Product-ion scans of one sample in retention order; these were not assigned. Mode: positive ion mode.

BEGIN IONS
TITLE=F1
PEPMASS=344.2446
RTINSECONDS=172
70.0332 226
72.0487 222
84.0138 73
84.0511 353
86.0668 999
110.0448 213
116.0450 110
120.0550 344
128.0827 332
129.0779 512
130.0410 156
130.0621 79
130.0758 64
132.0585 87
132.0774 107
136.0518 235
141.0784 82
142.1000 72
144.0571 93
150.0672 77
156.0567 82
159.0698 98
162.0703 62
170.0397 100
183.0923 113
183.1289 132
185.1452 327
199.1622 107
211.1254 68
229.1391 84
231.1533 78
245.1696 103
281.0810 78
309.0791 68
327.0868 65
342.1725 76
END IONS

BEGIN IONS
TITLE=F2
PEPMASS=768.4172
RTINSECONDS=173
86.0666 46
129.0773 49
141.0779 33
169.0759 65
183.1302 25
211.1266 36
215.1219 68
229.1384 35
243.1187 281
244.1210 42
245.0982 999
246.1010 117
282.1683 59
316.1397 72
340.1782 32
356.2090 93
357.2129 21
368.1724 22
382.2275 21
411.2177 59
413.1968 539
414.1997 127
453.2650 33
524.3052 98
525.3094 29
526.2841 53
768.4169 90
END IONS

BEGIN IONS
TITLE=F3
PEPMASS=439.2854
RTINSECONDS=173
70.0330 215
84.0143 20
84.0508 72
86.0671 159
98.0321 72
110.0444 63
116.0437 28
120.0543 59
126.0300 91
129.0777 167
130.0419 20
136.0519 26
147.0900 23
156.0550 26
166.0663 22
167.0968 28
169.1131 37
183.1292 306
184.0788 22
184.1327 31
195.0936 63
211.1267 202
215.1234 31
226.1382 37
229.1384 999
230.1417 113
244.1506 58
326.1970 712
327.2004 135
439.2855 32
END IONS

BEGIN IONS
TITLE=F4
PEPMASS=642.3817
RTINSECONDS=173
70.0335 104
84.0508 75
86.0667 354
110.0449 104
120.0550 93
129.0777 335
143.0944 212
159.0552 73
171.0924 275
197.1466 119
201.1055 73
203.0845 602
215.0855 250
215.1221 999
216.1251 118
225.1432 79
228.1185 112
229.1385 299
240.1192 107
284.1486 80
297.1431 134
300.1804 108
311.1608 395
312.1628 72
315.1565 216
328.1772 589
329.1745 235
382.2387 218
383.2264 77
400.2470 190
410.2328 390
411.2359 110
413.2703 78
428.2441 257
441.2653 143
642.3759 84
END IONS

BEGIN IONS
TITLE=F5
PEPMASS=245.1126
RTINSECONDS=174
70.0329 134
86.0667 47
91.0247 25
98.0318 194
103.0268 61
105.0429 22
112.0004 30
120.0552 806
121.0585 71
125.0476 21
126.0532 31
131.0241 27
137.0472 33
148.0527 26
153.0436 102
154.0515 999
155.0551 61
159.0700 24
172.0916 172
173.0945 21
217.1163 75
245.1137 117
END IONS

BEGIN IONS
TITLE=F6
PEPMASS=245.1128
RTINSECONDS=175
70.0328 170
86.0665 57
91.0251 23
98.0315 205
103.0267 77
105.0421 21
112.0001 30
120.0550 902
121.0586 61
125.0459 28
126.0528 28
131.0242 31
137.0470 36
148.0532 22
153.0437 123
154.0511 999
155.0540 72
159.0697 25
172.0914 183
217.1159 57
245.1133 109
END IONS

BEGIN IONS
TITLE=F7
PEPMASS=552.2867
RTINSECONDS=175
72.0490 105
86.0670 61
110.0445 105
120.0549 485
129.0775 202
147.0903 62
169.0761 143
183.1293 113
186.1048 98
187.0888 239
204.1163 226
211.1268 78
214.1014 57
215.0858 310
217.0802 72
229.1391 57
235.0920 177
262.1043 238
263.0908 99
269.1443 56
301.1379 65
316.1559 59
319.1503 575
320.1527 84
326.1603 125
361.1771 55
362.1624 68
377.1378 156
383.1855 69
393.1591 58
432.2395 145
476.2097 154
511.2834 107
529.2955 999
530.2984 293
531.2992 56
END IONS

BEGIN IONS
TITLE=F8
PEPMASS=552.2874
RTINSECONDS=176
70.0331 60
72.0488 129
84.0504 57
86.0668 87
110.0448 130
120.0548 511
129.0776 227
147.0895 65
169.0764 126
183.1294 179
186.1044 100
187.0885 240
204.1159 273
211.1263 86
214.1024 58
215.0858 319
217.0809 66
229.1379 66
235.0922 158
262.1044 259
263.0898 107
269.1425 60
316.1552 61
319.1505 491
320.1540 83
326.1610 180
362.1624 69
377.1371 168
383.1849 60
432.2393 121
476.2109 110
511.2840 92
529.2947 999
530.2974 273
531.2991 71
550.2849 59
END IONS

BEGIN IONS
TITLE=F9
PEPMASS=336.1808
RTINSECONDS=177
70.0321 43
84.0508 260
86.0665 833
87.0686 33
101.0144 84
102.0263 34
103.0261 64
110.0442 76
120.0547 919
121.0578 96
127.0321 66
129.0778 166
130.0407 52
130.0615 66
131.0250 38
132.0568 81
134.0721 205
136.0379 176
143.0943 999
144.0971 53
147.0907 51
148.0386 71
149.0374 35
159.0700 43
161.0233 203
161.0856 171
166.0649 261
171.0093 45
171.0932 50
177.0827 51
189.0208 251
190.0232 47
191.0969 39
204.1067 116
272.1018 38
320.1843 35
END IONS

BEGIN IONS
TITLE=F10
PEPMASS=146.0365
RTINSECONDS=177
89.0092 50
90.0195 45
91.0253 999
92.0290 40
113.0066 22
117.0313 629
118.0391 618
119.0410 50
128.0232 52
END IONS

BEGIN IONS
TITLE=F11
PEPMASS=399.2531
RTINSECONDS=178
70.0330 341
71.0366 30
84.0505 168
86.0664 415
110.0431 119
116.0442 58
120.0544 125
128.0822 196
129.0778 324
130.0408 38
136.0527 38
139.1002 32
141.0780 32
143.0946 393
144.0565 32
144.0978 44
147.0900 33
155.0604 32
155.0960 33
156.0562 36
166.0647 49
167.0971 36
170.0374 32
171.0923 45
181.1137 67
183.0944 62
183.1304 96
188.0508 56
197.1090 56
201.1041 31
209.1118 39
211.1273 31
215.1232 30
229.1384 999
230.1407 105
252.1560 38
END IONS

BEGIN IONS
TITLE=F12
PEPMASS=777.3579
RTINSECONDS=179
70.0336 233
86.0671 631
120.0547 179
129.0773 996
133.0360 270
159.0689 347
197.1083 214
201.1047 212
203.0483 177
203.0864 312
211.1259 188
213.1071 275
215.1219 449
220.0774 220
229.1367 916
243.1182 234
244.0768 179
244.1152 232
245.0978 554
263.1252 861
284.1263 283
326.1960 195
341.1497 240
360.1822 936
361.1876 215
433.2363 247
512.2085 256
534.2526 224
647.2773 780
648.2751 443
757.3806 272
759.4106 186
760.3639 257
761.3713 210
774.4061 978
775.4040 999
END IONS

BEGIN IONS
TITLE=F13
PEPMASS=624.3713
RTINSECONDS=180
70.0330 28
86.0663 32
110.0445 22
120.0551 28
129.0775 60
141.0783 35
169.0768 109
215.1212 23
229.1388 124
263.1250 21
283.1276 399
284.1296 66
368.2204 111
369.2213 26
393.9647 24
396.2173 118
397.2188 32
475.9913 23
477.9870 40
540.0041 119
558.0156 38
622.0289 999
624.3699 54
END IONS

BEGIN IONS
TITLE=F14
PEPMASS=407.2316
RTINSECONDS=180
70.0332 32
84.0506 61
86.0669 188
110.0429 55
120.0552 154
128.0820 999
129.0810 150
130.0405 22
132.0770 61
136.0506 36
164.0856 76
174.0912 53
175.0982 25
188.0530 21
194.0995 21
197.1117 20
199.1633 27
212.1101 77
215.1224 21
229.1396 23
230.1231 177
231.1232 39
241.1768 38
245.1700 71
248.1339 25
249.1082 20
277.1165 37
277.1801 20
287.1835 188
288.1853 32
323.1859 118
END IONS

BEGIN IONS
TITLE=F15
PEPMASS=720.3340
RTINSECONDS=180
70.0332 168
84.0505 157
86.0666 304
120.0543 206
129.0775 589
136.0512 122
145.0377 162
183.1304 129
187.0875 117
193.0640 186
211.1276 152
213.1060 179
214.0668 130
215.1230 269
229.1391 395
243.1205 153
244.1134 120
256.1302 288
263.1255 459
284.1275 393
285.1312 119
339.1547 210
341.1521 401
360.1826 146
428.1874 162
436.1741 117
454.2161 145
512.2076 200
515.2197 156
533.2335 999
534.2363 303
646.3269 136
680.2955 132
701.3378 139
717.3674 370
718.3766 673
END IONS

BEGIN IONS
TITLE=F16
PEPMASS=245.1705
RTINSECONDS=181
69.0377 120
70.0327 47
84.0505 91
86.0663 999
91.0233 41
98.0299 32
103.0269 45
106.0434 49
113.0029 30
113.0450 40
115.0264 35
120.0557 175
121.0621 42
130.0409 74
132.0555 74
141.0780 36
144.0225 33
144.0562 56
147.0327 41
152.0840 60
153.0463 53
154.0509 115
155.0637 30
156.0619 31
158.0655 34
169.1160 50
171.0709 34
172.0898 31
175.1034 37
185.0502 51
197.1083 121
199.0713 51
199.1045 31
200.0899 58
202.0703 35
227.0636 31
END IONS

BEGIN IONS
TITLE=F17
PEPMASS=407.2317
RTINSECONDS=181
86.0668 118
100.0842 35
128.0822 999
129.0846 82
132.0776 29
156.0442 25
164.0857 54
174.0923 56
212.1107 49
230.1226 171
231.1253 28
241.1763 38
245.1706 68
248.1345 21
287.1838 218
288.1873 32
323.1862 81
END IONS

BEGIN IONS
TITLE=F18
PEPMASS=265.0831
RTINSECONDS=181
167.0396 125
185.0517 93
205.0595 40
206.0661 999
207.0726 277
208.0782 41
209.0896 24
218.0660 21
219.0749 270
220.0790 51
235.0708 100
247.0719 428
248.0771 91
265.0832 899
END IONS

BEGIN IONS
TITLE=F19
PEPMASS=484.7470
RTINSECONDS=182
70.0329 226
84.0511 231
86.0670 339
110.0444 288
116.0437 76
120.0551 198
129.0776 977
130.0405 74
136.0512 66
147.0892 91
156.0544 203
159.0695 60
166.0666 60
175.0995 60
185.0720 63
187.1246 91
188.0507 155
197.1089 66
201.1061 98
205.0790 139
211.1269 94
215.1224 129
227.0958 120
229.1389 377
235.1028 73
243.1180 69
253.1152 143
255.0960 106
260.1825 62
263.1270 107
272.1216 323
302.1385 999
303.1401 200
440.2200 80
482.2496 95
483.2245 100
END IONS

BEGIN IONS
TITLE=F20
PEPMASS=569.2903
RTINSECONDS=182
70.0328 237
84.0506 209
86.0667 454
110.0445 251
120.0545 295
128.0822 999
129.0783 543
132.0781 96
136.0515 134
159.0697 123
183.1299 165
185.0747 96
199.0893 109
199.1611 129
201.1048 112
211.1265 144
213.1065 141
215.1221 99
226.1015 93
226.1390 94
227.0880 150
229.1384 910
230.1401 166
245.1702 194
263.1234 117
283.1294 101
287.1841 660
288.1884 117
323.1865 577
324.1882 98
358.1877 91
371.2100 94
512.2054 97
548.4173 105
566.4283 171
567.4273 96
END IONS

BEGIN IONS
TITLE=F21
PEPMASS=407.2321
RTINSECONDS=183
84.0508 23
86.0667 150
100.0846 38
110.0438 29
120.0553 43
128.0822 999
129.0840 108
132.0784 29
156.0460 22
164.0859 61
174.0920 50
194.0990 22
210.0945 21
212.1092 59
230.1228 185
231.1247 30
241.1764 41
245.1705 64
287.1841 181
288.1869 25
323.1865 82
END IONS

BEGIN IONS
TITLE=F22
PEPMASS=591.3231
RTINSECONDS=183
70.0332 48
84.0513 37
86.0670 120
110.0444 46
120.0552 76
128.0821 234
129.0784 119
136.0527 26
159.0692 25
183.1281 26
185.0735 28
199.1617 54
201.1054 23
203.0846 999
204.0876 107
211.1286 24
212.1110 113
213.0704 22
213.1102 38
215.1214 29
229.1386 75
230.1237 95
241.1756 225
242.1787 55
248.1351 243
249.1366 29
263.1255 82
269.1718 166
270.1753 26
297.2028 24
305.1754 22
325.2018 84
343.2137 32
361.2231 44
389.2197 38
589.3052 25
END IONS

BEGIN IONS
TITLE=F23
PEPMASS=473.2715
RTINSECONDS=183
70.0334 285
84.0506 101
86.0666 214
98.0314 78
110.0446 68
116.0443 31
120.0550 155
126.0307 91
128.0821 78
129.0783 183
136.0511 37
159.0702 41
166.0667 48
167.0982 46
183.1299 369
184.1326 59
195.0939 91
197.1091 33
199.1613 30
201.1052 42
203.0850 71
207.0975 32
211.0915 41
211.1266 229
213.1065 34
215.1219 44
217.1157 77
229.1386 161
245.1121 52
263.1253 999
264.1292 205
326.1947 58
360.1829 745
361.1864 175
362.1861 29
473.2737 35
END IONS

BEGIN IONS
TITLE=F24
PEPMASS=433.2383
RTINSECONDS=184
70.0330 471
84.0145 106
84.0504 438
86.0664 719
110.0445 398
116.0444 151
120.0558 854
121.0593 96
128.0827 519
129.0777 999
130.0402 129
130.0620 122
130.0798 109
132.0561 159
136.0533 129
143.0946 282
144.0570 171
155.0613 97
156.0547 132
158.0962 100
159.0703 192
162.0693 220
166.0696 163
175.1010 156
177.0828 233
183.1295 170
188.0505 175
201.1033 125
215.1211 105
216.1077 162
226.1023 126
229.1396 861
230.1395 155
263.1252 491
264.1277 119
275.1636 113
END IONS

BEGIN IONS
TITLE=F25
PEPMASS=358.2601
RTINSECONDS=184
70.0338 181
72.0486 146
84.0507 579
86.0667 999
87.0708 91
91.0245 75
110.0445 239
116.0451 166
120.0552 418
126.0299 81
128.0829 228
129.0778 490
130.0386 170
130.0625 352
132.0762 73
139.0630 75
143.0939 75
144.0592 128
145.0272 96
146.0371 93
147.0902 133
156.0572 155
159.0695 102
167.0571 70
175.0992 75
184.1145 174
188.0513 164
195.0937 88
197.1111 129
199.1613 303
201.0833 82
211.0367 72
216.1076 120
305.1524 81
341.1379 79
356.1831 72
END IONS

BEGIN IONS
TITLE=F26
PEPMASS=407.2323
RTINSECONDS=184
70.0334 45
84.0506 76
84.9985 27
86.0667 295
100.0844 84
110.0436 65
114.0654 37
120.0553 123
128.0823 999
129.0805 151
130.0401 30
132.0553 28
132.0783 39
136.0521 30
144.0581 32
159.0705 27
164.0861 75
166.0650 35
170.0408 30
174.0915 77
194.0993 27
195.0758 35
212.1083 51
214.0910 27
215.1210 66
229.1383 31
230.1227 203
231.1262 30
241.1740 33
245.1697 31
249.1149 27
285.1104 53
287.1832 139
288.1881 27
323.1879 56
405.1979 27
END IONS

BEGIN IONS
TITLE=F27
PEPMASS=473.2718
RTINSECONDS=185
70.0335 330
84.0509 131
86.0663 297
98.0325 63
110.0443 101
116.0440 43
120.0557 271
126.0304 104
128.0821 120
129.0777 272
130.0412 56
130.0800 40
132.0773 56
136.0524 51
155.0596 43
159.0702 70
166.0662 70
183.1297 303
187.1254 66
188.0523 55
195.0950 78
199.1613 46
201.1049 87
203.0841 77
211.1268 191
213.1055 46
215.1212 70
217.1164 131
229.1385 324
230.1428 45
245.1126 77
263.1257 999
264.1284 150
326.1968 114
360.1826 519
361.1874 113
END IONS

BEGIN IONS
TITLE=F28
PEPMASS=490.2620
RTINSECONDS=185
70.0334 225
84.0146 57
84.0505 130
86.0673 332
102.0273 50
110.0447 159
120.0550 261
127.0621 81
128.0824 103
129.0776 379
130.0404 51
136.0523 94
141.0778 104
143.0940 73
155.0592 49
155.0960 188
156.0566 90
159.0707 90
166.0665 138
170.0406 54
171.0931 51
183.0927 127
183.1301 104
185.0736 48
186.1042 52
200.1210 385
201.1083 110
203.0845 79
213.1075 63
215.1200 75
227.0861 47
229.1033 64
229.1371 129
235.0967 56
263.1252 999
264.1288 142
END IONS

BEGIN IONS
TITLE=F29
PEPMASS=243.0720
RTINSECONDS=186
84.0521 34
86.0645 33
91.0285 26
94.0367 20
103.0276 46
105.0420 72
116.0248 26
118.0391 40
120.0559 21
123.0564 22
128.0245 25
130.0394 89
143.0495 24
144.0568 21
145.0536 160
154.0511 37
157.0448 53
169.0526 22
170.0500 295
171.0555 37
172.0665 999
173.0688 82
182.0509 25
195.0732 42
196.1125 33
197.0583 69
198.0477 856
199.0535 60
200.0609 78
209.0933 23
213.0851 31
215.0647 34
216.0593 447
217.0621 32
243.0729 457
END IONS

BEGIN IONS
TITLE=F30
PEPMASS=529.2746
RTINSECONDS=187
70.0332 166
84.0507 69
86.0665 165
110.0446 62
120.0548 78
127.0614 22
129.0777 148
136.0506 27
141.0796 28
143.0947 25
155.0603 44
155.0963 64
159.0688 49
166.0673 21
183.0937 94
183.1290 34
188.0514 117
195.0950 26
197.1091 25
200.1215 272
201.1044 44
201.1223 34
205.0799 181
211.1269 29
215.1225 49
228.1161 40
229.1039 28
229.1386 87
244.1161 21
263.1251 86
264.1283 28
302.1383 999
303.1417 200
304.1468 34
325.1765 36
360.1826 42
END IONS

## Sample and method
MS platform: impact HD
Sample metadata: extract: 50% methanol in water; method: C18 reversed phase, positive ESI, Q-TOF (impact HD); run type: medium control; medium: ISP2 agar
Data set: Amycolatopsis sp AA4 - small dataset
Keywords: Amycolatopsis, Actinobacteria
